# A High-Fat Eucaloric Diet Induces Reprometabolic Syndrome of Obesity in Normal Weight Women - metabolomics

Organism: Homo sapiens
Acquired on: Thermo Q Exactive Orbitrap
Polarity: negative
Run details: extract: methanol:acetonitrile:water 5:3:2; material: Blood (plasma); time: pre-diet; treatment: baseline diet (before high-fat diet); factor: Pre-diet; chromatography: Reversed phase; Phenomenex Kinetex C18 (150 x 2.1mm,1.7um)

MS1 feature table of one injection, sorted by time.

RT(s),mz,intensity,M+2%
228,918.549,1.1e5,-
228,154.996,1.0e5,-
228,91.842,1.0e5,-
228,129.975,9.7e4,-
228,804.577,9.3e4,-
228,252.904,8.4e4,-
228,102.018,8.4e4,-
228,274.886,6.5e4,-
228,320.891,6.4e4,-
228,167.020,5.4e4,-
228,91.953,5.0e4,-
228,180.972,4.3e5,-
228,196.022,3.0e5,-
228,101.932,2.9e5,-
228,71.012,2.6e5,-
228,128.958,2.6e5,-
228,262.976,2.5e5,-
228,194.988,2.3e5,-
228,564.331,2.2e5,-
228,145.923,1.9e5,-
228,116.034,1.8e5,-
228,102.955,1.4e5,-
228,634.335,1.4e5,-
228,98.938,1.2e5,-
228,159.040,1.0e5,-
228,105.018,8.2e4,-
228,342.000,7.9e4,-
228,341.109,7.0e4,-
228,185.915,7.0e4,-
228,102.931,6.9e4,-
228,117.054,6.9e4,-
228,142.928,6.4e4,-
228,104.953,5.3e4,-
228,216.062,5.3e4,-
228,218.963,5.2e4,-
228,130.050,5.2e4,-
228,461.966,5.1e4,-
228,401.131,4.6e4,-
228,264.935,4.5e4,-
228,538.316,4.4e4,-
228,113.925,4.2e4,-
228,144.066,4.0e4,-
228,138.019,3.4e4,-
228,131.035,1.8e5,-
228,636.351,9.7e4,-
228,276.992,6.0e4,-
228,84.989,5.1e4,-
229,155.990,2.5e5,-
229,348.001,2.1e5,-
229,172.997,1.5e5,-
229,476.279,1.3e5,-
229,478.295,8.8e4,-
229,131.070,6.2e4,-
229,203.082,5.6e4,-
229,638.369,5.3e4,-
229,189.016,4.8e4,-
229,160.024,4.1e4,-
229,932.564,4.0e4,-
229,368.986,3.9e4,-
229,666.400,3.5e4,-
229,189.058,2.9e4,-
229,347.004,2.7e5,-
229,142.974,1.9e5,-
229,348.998,1.1e5,-
229,209.004,1.1e5,-
229,198.931,1.0e5,-
229,648.351,1.0e5,-
229,650.367,8.6e4,-
229,170.006,7.3e4,-
229,223.020,6.7e4,-
229,908.565,6.3e4,-
229,115.002,5.1e4,-
229,171.019,4.5e4,-
229,652.384,4.4e4,-
229,162.019,4.2e4,-
229,138.970,4.2e4,-
229,588.332,3.6e5,-
229,156.990,2.9e5,-
229,578.347,2.0e5,-
229,187.097,2.0e5,-
229,480.310,9.5e4,-
229,103.039,8.8e4,-
229,137.023,8.2e4,-
229,871.692,5.4e4,-
229,217.046,4.5e4,-
229,664.383,4.2e4,-
229,662.366,4.0e4,-
229,164.071,3.9e4,-
229,922.582,3.8e4,-
229,169.086,3.4e4,-
229,96.066,3.4e4,-
230,602.347,4.4e5,-
230,156.944,1.6e5,-
230,792.580,9.8e4,-
230,215.010,9.5e4,-
230,241.092,9.0e4,-
230,114.948,5.3e4,-
230,176.093,4.7e4,-
230,113.023,4.6e4,-
230,339.928,4.4e4,-
